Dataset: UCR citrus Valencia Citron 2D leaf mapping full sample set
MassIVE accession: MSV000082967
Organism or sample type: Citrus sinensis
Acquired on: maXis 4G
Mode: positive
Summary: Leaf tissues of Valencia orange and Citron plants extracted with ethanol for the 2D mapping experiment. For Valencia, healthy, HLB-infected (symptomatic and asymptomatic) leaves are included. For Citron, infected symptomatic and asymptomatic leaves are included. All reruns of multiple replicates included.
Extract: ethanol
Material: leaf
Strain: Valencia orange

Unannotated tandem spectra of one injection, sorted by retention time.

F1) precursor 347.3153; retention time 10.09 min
85.0989	73
95.0825	321
111.1193	132
113.0904	49
127.1085	191
129.1264	999
130.1341	86
131.1300	44
201.1862	47
204.0041	51

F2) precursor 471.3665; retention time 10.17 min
157.0926	135
201.1671	98
291.0292	74
370.2044	74
436.1822	79
443.2385	84
444.9098	74
468.2217	112
469.3063	88
471.3680	999

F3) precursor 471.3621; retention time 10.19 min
131.0698	137
156.9923	157
287.0478	78
303.8438	118
338.0804	118
342.3051	88
363.1737	103
400.7784	78
471.3619	999

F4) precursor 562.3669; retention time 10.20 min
166.0917	101
166.1321	88
210.1154	98
377.2103	91
400.7686	82
439.2540	151
512.8774	79
552.3157	85
560.3876	117
562.3689	999

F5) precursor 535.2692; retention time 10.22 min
405.2043	92
419.2247	64
420.2239	47
433.2040	100
434.2476	77
435.2520	144
447.2157	162
448.2599	41
507.2623	78
535.2695	999

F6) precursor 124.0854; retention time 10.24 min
120.9721	106
124.0860	999

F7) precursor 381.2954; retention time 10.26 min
205.1567	100
239.2363	133
245.1585	144
289.2493	85
299.0681	81
300.0531	70
317.0684	78
378.7914	78
379.3002	81
381.2903	999

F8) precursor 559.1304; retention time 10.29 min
223.0634	65
224.0649	66
225.0408	72
225.0556	62
268.9950	42
301.0590	95
357.0667	106
371.1001	40
373.1028	61
559.1304	999

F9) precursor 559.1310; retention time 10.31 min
223.0630	41
224.0618	31
225.0431	77
299.0605	31
301.0599	37
357.0687	57
371.1009	31
373.0967	83
374.0984	28
559.1323	999

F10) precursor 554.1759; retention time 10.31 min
207.0314	278
223.0632	981
225.0415	999
281.0501	251
285.0094	563
299.0615	918
355.0666	766
356.0690	298
371.1005	919
372.1010	492

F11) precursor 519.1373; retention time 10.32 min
149.0412	209
167.0538	383
239.0973	184
281.0526	237
299.0616	999
300.0605	466
301.0598	216
344.9730	567
415.0317	400
503.1017	331

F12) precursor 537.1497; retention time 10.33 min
223.0620	592
225.0430	815
266.9978	252
285.0088	547
299.0599	602
300.0627	237
355.0687	999
356.0681	400
371.1016	929
372.1010	350

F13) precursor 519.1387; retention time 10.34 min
101.0588	239
147.0646	389
149.0411	360
150.0458	275
225.0414	378
281.0531	198
299.0580	999
300.0589	195
301.0631	220
344.9744	397

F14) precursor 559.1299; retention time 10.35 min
223.0608	24
225.0603	36
227.0408	20
299.0597	25
300.0562	18
357.0708	42
372.1011	32
373.0969	41
374.1037	29
559.1312	999

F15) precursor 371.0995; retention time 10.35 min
91.0549	281
169.0346	136
266.9967	191
268.9729	381
285.0098	850
286.0063	320
299.0533	136
303.0158	165
355.0670	999
356.0703	627

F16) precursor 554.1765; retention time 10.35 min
223.0625	926
225.0417	999
227.0385	296
266.9964	341
281.0479	355
285.0108	551
299.0585	633
355.0680	599
356.0735	369
371.1006	792

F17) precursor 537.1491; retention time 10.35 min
223.0645	633
225.0401	701
285.0093	548
299.0609	385
355.0696	726
357.0696	291
371.0987	999
372.0988	473
373.0838	288
535.2715	335

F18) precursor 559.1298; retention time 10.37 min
123.1147	56
215.1148	78
225.0606	85
266.0204	64
279.2876	59
301.0804	73
302.9872	73
313.2805	93
357.0662	81
559.1295	999

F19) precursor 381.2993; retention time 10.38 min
147.1075	70
152.0678	77
179.1018	211
207.1699	106
248.9910	95
268.9802	67
299.0578	169
300.0627	67
362.3115	102
381.2981	999

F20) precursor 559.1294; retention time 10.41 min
137.0578	60
245.1576	235
341.2328	92
357.0639	69
378.2896	999
378.7918	382
379.2931	162
387.2910	57
557.4404	97
559.1279	97

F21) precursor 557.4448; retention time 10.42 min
225.0432	154
245.1586	374
254.1597	143
341.2334	271
359.2451	177
378.2905	999
378.7906	574
398.7977	171
415.2779	183
557.4410	126

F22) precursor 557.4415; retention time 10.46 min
95.0825	87
210.0321	79
216.1587	84
245.1565	505
299.0574	79
378.2888	999
378.7921	578
379.2812	223
387.2906	98
554.3662	92

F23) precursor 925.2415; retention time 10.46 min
247.9264	78
341.3024	96
359.3162	74
387.2722	160
433.2397	165
566.4256	172
567.4197	74
789.9919	111
922.0067	999
923.0082	211

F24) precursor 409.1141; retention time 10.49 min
130.9994	26
173.0118	26
209.0386	28
267.2578	26
275.0802	27
300.0796	46
380.2730	26
387.2760	36
388.7696	26
409.1158	999

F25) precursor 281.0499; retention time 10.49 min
95.0819	410
190.9996	475
209.0093	573
225.0276	377
226.9869	410
264.9915	540
265.0136	475
266.9953	524
270.0020	442
281.0490	999

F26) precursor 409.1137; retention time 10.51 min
109.0991	23
225.0628	26
258.9049	25
268.2643	27
293.9397	24
299.1237	47
301.0603	17
327.2166	22
407.1897	16
409.1142	999

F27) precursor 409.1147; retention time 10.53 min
123.0778	97
123.1087	117
200.1020	109
205.0023	85
235.0104	77
241.0237	81
245.0261	93
368.1070	72
407.3177	109
409.1124	999

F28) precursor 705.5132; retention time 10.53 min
113.0620	70
144.0712	70
299.0680	85
381.2935	129
588.2412	61
595.2265	46
630.2929	49
643.5821	49
703.2719	51
705.5081	999

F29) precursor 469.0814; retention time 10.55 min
149.0358	123
267.1782	110
285.1326	105
301.1374	162
341.3061	114
358.1643	101
466.3252	210
466.8238	587
467.2941	127
469.0809	999

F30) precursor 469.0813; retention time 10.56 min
80.9462	73
183.0431	84
223.0586	167
224.0667	123
227.0382	84
228.1047	76
378.2942	86
466.3206	180
467.3252	131
469.0820	999

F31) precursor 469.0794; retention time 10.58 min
171.1351	126
212.2347	94
219.0320	114
242.1579	87
253.0132	79
384.8115	79
415.2347	98
432.0919	79
465.9452	114
469.0803	999

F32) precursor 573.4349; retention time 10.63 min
259.2057	18
298.2991	22
388.8848	15
403.2298	15
539.3675	20
549.8895	18
553.4494	18
568.5098	16
571.1133	15
573.4323	999

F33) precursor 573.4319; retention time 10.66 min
97.0635	70
108.0853	97
125.1267	109
210.0483	74
263.0413	65
397.3818	67
510.3501	65
513.3689	83
517.3490	86
573.4280	999

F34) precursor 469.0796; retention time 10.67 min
177.0881	68
226.0548	127
227.0212	130
268.1275	103
268.9789	68
294.1965	86
367.2274	72
431.8593	68
449.2653	79
469.0789	999

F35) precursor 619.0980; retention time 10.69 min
89.0604	75
233.1716	108
251.1716	140
387.2386	75
418.0052	82
420.9934	114
469.9620	95
474.9901	75
615.3964	82
619.0983	999

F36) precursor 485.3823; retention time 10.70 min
118.0921	37
133.1023	40
166.9201	23
207.0271	21
230.2468	24
280.1906	19
300.0585	18
443.0648	22
483.3100	45
485.3807	999

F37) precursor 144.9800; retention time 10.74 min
104.0583	32
121.9637	999
122.0380	22
122.9676	32
123.9615	100
131.9561	131
144.9788	161

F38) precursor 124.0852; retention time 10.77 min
107.0592	37
116.9281	42
116.9793	70
124.0857	999

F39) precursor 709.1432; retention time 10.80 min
133.9724	103
149.0422	107
223.0562	167
271.1614	127
283.0129	127
357.0627	107
519.3460	123
684.9309	131
706.8802	107
709.1462	999

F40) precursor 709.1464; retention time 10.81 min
233.0727	79
357.0629	87
373.1095	92
431.0806	103
461.7282	65
554.9843	97
602.9232	65
639.4199	65
706.4634	79
709.1450	999

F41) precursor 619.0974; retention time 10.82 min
99.0782	48
111.0407	51
115.0710	57
429.1450	50
433.0704	74
460.2216	74
554.0076	48
556.0627	65
597.7651	71
619.0983	999

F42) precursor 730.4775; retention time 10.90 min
166.0840	41
254.1420	45
380.7756	45
469.3989	45
471.7735	43
671.4877	47
728.0048	305
728.5040	179
728.5708	62
730.4741	999

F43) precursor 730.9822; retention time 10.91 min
232.1311	194
251.0836	64
498.1548	58
666.4174	68
671.4982	56
679.5294	58
727.9956	74
728.5014	174
728.9926	110
730.9778	999

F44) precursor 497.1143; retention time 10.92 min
173.9904	96
204.9550	82
225.0496	93
369.1561	64
381.0791	71
494.6715	189
495.1468	64
495.3373	518
495.4657	143
497.1145	999

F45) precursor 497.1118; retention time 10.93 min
239.1451	21
240.0062	24
259.0449	27
432.0919	27
457.3007	25
494.4185	25
494.6548	49
494.9843	44
495.3390	383
497.1168	999

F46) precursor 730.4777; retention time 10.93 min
133.0869	134
168.9863	138
210.1131	161
287.0031	106
433.1191	120
519.2546	143
593.3557	106
595.3232	143
595.8036	152
730.4734	999

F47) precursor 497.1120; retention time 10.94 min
173.0796	38
272.9677	27
335.9475	28
353.1827	26
381.3297	36
475.0720	27
493.9543	27
495.3400	363
495.4225	39
497.1120	999

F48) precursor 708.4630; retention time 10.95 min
117.0901	63
177.1210	81
201.0954	63
365.1494	79
551.3307	68
612.1418	72
705.9810	86
706.4846	108
706.5309	84
708.4674	999

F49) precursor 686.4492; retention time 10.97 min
89.0562	30
167.0920	27
216.0121	29
254.1458	30
308.2284	27
353.3400	28
683.9263	28
683.9745	132
684.4749	89
686.4440	999

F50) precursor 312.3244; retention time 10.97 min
172.1666	55
253.1449	103
268.3069	66
312.3259	999

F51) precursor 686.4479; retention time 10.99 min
166.0891	35
177.1105	122
394.1906	34
618.1250	42
659.8508	35
665.3480	36
675.4850	43
683.9628	165
684.4768	50
686.4523	999

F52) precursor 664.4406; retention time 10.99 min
91.0492	64
188.0994	64
199.1230	67
224.0930	89
233.1897	75
377.2506	64
653.4509	100
661.9446	73
662.4537	144
664.4350	999

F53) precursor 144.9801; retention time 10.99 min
98.9487	39
121.9219	29
121.9640	999
123.9608	101
131.9578	121
144.9804	269

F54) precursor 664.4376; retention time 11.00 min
117.0924	43
133.0965	34
210.1167	39
232.1292	35
447.4128	31
654.0000	29
661.4686	64
661.9595	145
662.4615	63
664.4388	999

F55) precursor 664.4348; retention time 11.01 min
221.1399	47
232.1285	29
272.1815	29
653.9395	36
661.4246	33
661.4813	28
661.9637	36
662.1131	24
662.4566	65
664.4357	999

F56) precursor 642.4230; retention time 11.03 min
133.0815	84
178.1145	39
188.0851	35
631.4375	134
639.1895	39
639.2255	42
639.9487	121
640.2322	47
640.4415	70
642.4233	999

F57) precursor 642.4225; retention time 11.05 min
89.0595	69
175.1379	35
191.1601	26
563.7425	26
631.4308	51
631.9316	58
637.5003	26
639.9485	161
640.4446	82
642.4228	999

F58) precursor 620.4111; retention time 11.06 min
144.0758	108
199.1226	59
210.1157	42
601.0629	41
607.4702	41
609.9208	70
610.4221	48
617.9334	180
618.4368	86
620.4130	999

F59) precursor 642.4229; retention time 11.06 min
135.1147	121
176.0450	134
242.1846	147
341.3466	156
377.1820	112
393.1649	151
613.3422	112
620.4153	117
639.2399	112
642.4272	999

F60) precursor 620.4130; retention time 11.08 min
89.0495	61
133.0842	75
247.0329	65
276.1470	70
483.2728	67
614.3216	56
617.3311	67
617.9260	83
618.4301	126
620.4107	999

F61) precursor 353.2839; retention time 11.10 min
77.0079	99
114.0227	74
131.0894	81
170.0516	64
200.8465	60
268.7974	64
323.0679	64
333.2174	109
351.2506	78
353.2842	999

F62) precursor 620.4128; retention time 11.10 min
133.0838	157
141.0918	137
169.0131	118
289.1692	186
523.2783	137
604.3911	127
617.4704	147
618.1711	162
618.4387	122
620.4084	999

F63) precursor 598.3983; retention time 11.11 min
133.0849	39
177.1074	28
254.1411	34
359.0344	30
461.7708	33
587.4072	78
595.3749	32
595.9252	184
596.4193	55
598.3989	999

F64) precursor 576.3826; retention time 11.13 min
155.0921	36
177.1127	29
254.1476	31
439.2483	34
565.3961	71
565.8953	46
573.3774	32
573.9001	105
574.4136	51
576.3822	999

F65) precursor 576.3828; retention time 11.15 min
166.0911	40
175.0961	18
188.1030	20
219.1199	18
439.2501	25
565.8910	25
566.4332	18
573.9047	44
574.3952	65
576.3848	999

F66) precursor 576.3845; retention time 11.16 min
133.0875	63
336.2674	73
426.3500	56
439.2475	60
549.6488	56
565.4078	94
573.2163	69
573.8127	71
573.8999	79
576.3847	999

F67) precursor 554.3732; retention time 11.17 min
95.0088	57
133.0854	77
177.1117	71
178.1151	65
210.1172	107
232.1305	59
417.7531	59
551.3831	61
552.3928	65
554.3737	999

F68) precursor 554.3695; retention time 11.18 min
166.0874	39
254.1414	30
276.1582	18
532.2809	26
543.3914	44
543.8731	23
551.3862	16
551.8974	50
552.3864	34
554.3721	999

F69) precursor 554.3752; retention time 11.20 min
98.1060	54
111.1098	49
210.1132	56
249.0069	45
395.7297	48
477.9875	67
528.9883	76
543.3865	51
552.3910	70
554.3710	999

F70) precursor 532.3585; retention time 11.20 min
85.1003	75
144.0756	75
183.0961	77
336.2726	72
396.2280	64
467.2836	69
498.0914	77
529.3340	67
529.3676	61
532.3634	999

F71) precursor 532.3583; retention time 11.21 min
89.0628	26
166.0922	39
188.1077	23
232.1286	28
395.2194	52
521.3795	32
521.5804	30
521.8677	55
522.8653	33
532.3569	999

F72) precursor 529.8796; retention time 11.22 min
89.0550	672
127.1358	519
158.0908	577
173.9887	653
276.1527	577
395.2264	999
429.3912	538
495.1085	500
521.3614	768
522.3914	634

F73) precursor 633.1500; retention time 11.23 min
225.0481	51
299.0696	34
356.0748	32
357.0641	32
371.0955	35
372.0966	34
373.0962	37
374.0988	33
447.1133	27
633.1481	999

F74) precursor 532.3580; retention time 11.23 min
89.0555	58
186.0310	72
213.1080	109
232.1383	82
254.1412	85
357.0228	66
459.3798	72
469.6725	74
499.3664	93
532.3597	999

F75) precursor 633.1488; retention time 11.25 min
223.0634	27
225.0473	24
300.0646	18
301.0589	19
357.0637	27
371.1008	43
372.1017	36
373.1000	66
447.1157	21
633.1487	999

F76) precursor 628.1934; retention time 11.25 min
223.0624	703
225.0416	826
266.9968	325
285.0084	514
299.0609	755
355.0680	774
356.0681	342
371.0990	999
372.1002	468
373.0979	251

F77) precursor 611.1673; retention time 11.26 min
223.0618	496
225.0426	532
266.9984	265
285.0086	847
299.0600	416
355.0690	999
356.0688	427
359.0285	251
371.0991	853
372.1006	389

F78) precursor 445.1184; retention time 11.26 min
149.0444	148
167.0543	206
207.0373	155
225.0411	221
227.0208	138
359.0271	999
360.0325	204
361.0224	172
429.0921	416
445.1242	117

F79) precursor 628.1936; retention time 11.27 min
223.0623	567
225.0418	629
266.9982	181
285.0075	448
297.0795	184
299.0607	652
355.0687	904
371.0998	999
372.0998	381
445.1208	273

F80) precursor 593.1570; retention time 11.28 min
149.0439	401
239.0917	274
266.9967	350
283.0285	169
285.0069	633
286.0049	305
299.0587	398
355.0685	999
356.0659	270
357.0619	255

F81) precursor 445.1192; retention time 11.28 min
91.0514	159
147.0671	132
149.0449	120
167.0525	242
225.0404	208
359.0258	999
360.0280	150
429.0861	172
431.0864	162
445.1155	123

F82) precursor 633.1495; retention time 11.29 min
223.0641	18
225.0457	20
225.0564	23
297.0800	15
299.0627	21
356.0713	26
357.0718	34
372.1010	27
373.0976	36
633.1505	999

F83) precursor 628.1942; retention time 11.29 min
223.0609	329
225.0414	430
285.0078	332
297.0807	219
299.0589	481
355.0705	416
359.0239	265
371.0986	999
372.1043	331
445.1154	262

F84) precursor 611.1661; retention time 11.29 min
223.0604	759
225.0419	529
285.0091	328
286.0070	295
299.0614	350
355.0686	999
359.0174	266
371.0951	831
372.1072	332
445.1154	438

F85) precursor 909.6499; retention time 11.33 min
233.0231	25
249.0903	30
331.0689	30
389.2553	33
484.9192	28
704.2542	28
769.1489	43
777.8404	31
884.3917	40
909.6479	999

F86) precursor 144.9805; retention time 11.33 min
121.9642	999
129.0403	46
131.9590	178
144.9791	360

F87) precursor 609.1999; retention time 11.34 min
153.0238	57
225.0408	64
227.1619	53
259.0370	49
285.0260	68
299.0603	47
371.0915	55
445.1434	62
607.1785	66
609.2009	999

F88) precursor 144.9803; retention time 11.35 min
104.0443	27
117.9627	35
121.9643	999
123.9631	25
126.9690	23
131.9614	179
133.9534	25
144.9818	481

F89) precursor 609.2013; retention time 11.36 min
149.0430	118
181.0073	93
267.0106	89
269.0807	89
270.9192	81
419.0452	130
561.2660	85
568.0654	102
607.1821	219
609.2041	999

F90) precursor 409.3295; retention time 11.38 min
89.0563	83
174.9671	83
191.0227	97
319.3339	126
321.9750	57
355.2865	57
395.2657	101
409.3272	999

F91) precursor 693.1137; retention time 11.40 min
205.1054	79
214.9842	93
226.0370	63
360.3217	313
367.2064	60
416.0200	70
417.0322	90
491.0535	190
509.0741	88
693.1158	999

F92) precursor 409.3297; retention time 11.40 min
130.9989	516
147.1216	644
151.1038	999
220.0369	387
406.8348	676

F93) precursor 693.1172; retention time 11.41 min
150.0528	38
198.9698	38
233.8083	44
266.9854	50
360.3247	75
431.0613	38
563.3702	40
579.4216	47
689.4809	65
693.1171	999

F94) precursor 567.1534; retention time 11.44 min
236.1613	121
429.0770	112
431.0893	152
431.3122	90
441.2618	121
441.3281	107
543.1880	112
547.9549	152
565.1317	152
567.1505	999

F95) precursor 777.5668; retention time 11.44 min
145.0905	44
196.9701	37
285.9553	39
300.8091	40
380.2394	40
644.7974	36
693.9766	36
773.6270	65
775.5627	39
777.5678	999

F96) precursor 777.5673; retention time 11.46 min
197.1168	76
430.1319	52
577.4186	52
592.7997	87
605.0877	57
605.2683	54
651.4594	122
714.4292	95
770.2867	52
777.5695	999

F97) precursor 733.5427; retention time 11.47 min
196.0311	64
224.0210	56
354.9162	60
382.2907	53
439.8542	53
556.7380	53
578.1210	58
714.5665	58
730.0050	58
733.5456	999

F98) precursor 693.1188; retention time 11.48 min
407.1921	27
429.2075	26
480.9545	29
676.4098	29
689.5224	74
689.9457	39
690.5551	28
691.4545	49
691.5284	71
693.1218	999

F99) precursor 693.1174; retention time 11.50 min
106.0361	84
382.9758	88
393.2958	147
413.2631	214
445.7473	88
689.5222	999
690.5143	343
691.4438	130
691.5339	277
693.1216	771

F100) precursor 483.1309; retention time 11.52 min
225.0504	26
241.0944	27
299.0403	21
301.0561	43
356.0671	28
357.0692	31
371.1016	24
373.0989	24
413.2678	29
483.1334	999

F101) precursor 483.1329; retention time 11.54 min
241.0884	37
266.0248	25
297.0880	33
299.0772	38
300.0688	44
301.0602	44
373.0967	99
375.0970	33
413.2689	30
483.1321	999

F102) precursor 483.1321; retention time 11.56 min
97.0960	64
225.0637	50
269.9145	80
285.0335	106
299.0806	52
301.0590	59
355.0682	61
357.0562	80
481.1776	57
483.1334	999

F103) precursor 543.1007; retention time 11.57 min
117.0911	53
173.1509	96
185.1349	54
207.0366	75
208.0366	44
223.0599	50
225.0669	58
227.0376	49
485.3319	59
543.0989	999

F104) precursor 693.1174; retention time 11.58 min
101.0582	59
133.0819	49
151.0433	47
373.1122	76
403.0843	51
475.9812	55
654.2129	49
690.5107	53
691.4539	104
693.1191	999

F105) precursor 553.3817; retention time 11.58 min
101.0866	87
268.2690	83
299.0608	80
339.0200	90
355.0732	83
359.7670	101
414.2900	94
543.7493	90
551.6545	156
553.3870	999

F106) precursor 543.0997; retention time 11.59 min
101.0930	58
115.1110	93
117.0859	43
173.1423	69
176.1386	61
203.0119	48
225.0548	74
226.0579	93
269.1432	48
543.1011	999

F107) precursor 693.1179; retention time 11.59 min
119.0099	83
184.8928	110
277.0088	83
297.0791	83
301.1343	90
416.0284	86
565.2857	96
646.9321	93
691.4671	196
693.1146	999

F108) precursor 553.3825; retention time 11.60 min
211.0765	62
250.9949	54
285.0062	84
355.0683	84
411.3355	62
447.2961	54
527.9871	71
548.1421	57
550.6609	98
553.3825	999

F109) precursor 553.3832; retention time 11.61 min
89.0598	87
174.0012	72
191.0608	106
228.0976	72
245.1640	103
292.9067	60
393.1541	75
456.8232	97
509.2659	78
553.3848	999

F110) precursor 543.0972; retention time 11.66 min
118.9771	41
169.0477	46
214.1527	63
223.0878	49
225.0569	102
301.0683	66
523.1022	52
528.6865	73
541.1445	42
543.0986	999

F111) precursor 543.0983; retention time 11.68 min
223.0603	22
224.0495	29
225.0589	43
268.9898	15
299.0670	48
301.0585	72
302.0670	14
488.7314	21
505.1207	16
543.0978	999

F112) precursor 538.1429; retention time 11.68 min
167.0669	126
223.0635	951
224.0703	126
225.0450	285
281.0539	194
282.0647	126
299.0592	999
300.0638	160
415.0242	166
503.0989	296

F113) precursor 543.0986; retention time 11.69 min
223.0663	73
298.0885	33
301.0591	64
302.0535	31
344.9669	49
429.0788	30
445.3165	35
521.1183	31
540.4202	38
543.0991	999

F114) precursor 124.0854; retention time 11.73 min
115.9608	33
124.0841	999

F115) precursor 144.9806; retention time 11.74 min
104.0441	68
121.9640	999
123.9623	99
131.9605	181
144.9796	547

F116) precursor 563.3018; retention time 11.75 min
419.2242	72
433.2056	57
433.2375	49
435.2522	49
436.2631	35
447.2180	110
461.2357	38
535.2643	48
535.3004	51
563.3019	999

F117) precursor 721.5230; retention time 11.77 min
186.1237	150
216.9979	132
320.1536	132
322.1613	154
353.8702	136
416.0363	123
509.2904	123
548.8206	109
718.4625	209
721.5300	999

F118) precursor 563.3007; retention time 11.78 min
117.0860	98
430.8532	98
433.1976	121
434.2625	121
435.2473	162
449.2272	144
554.8428	93
560.8818	147
561.4020	134
563.2955	999
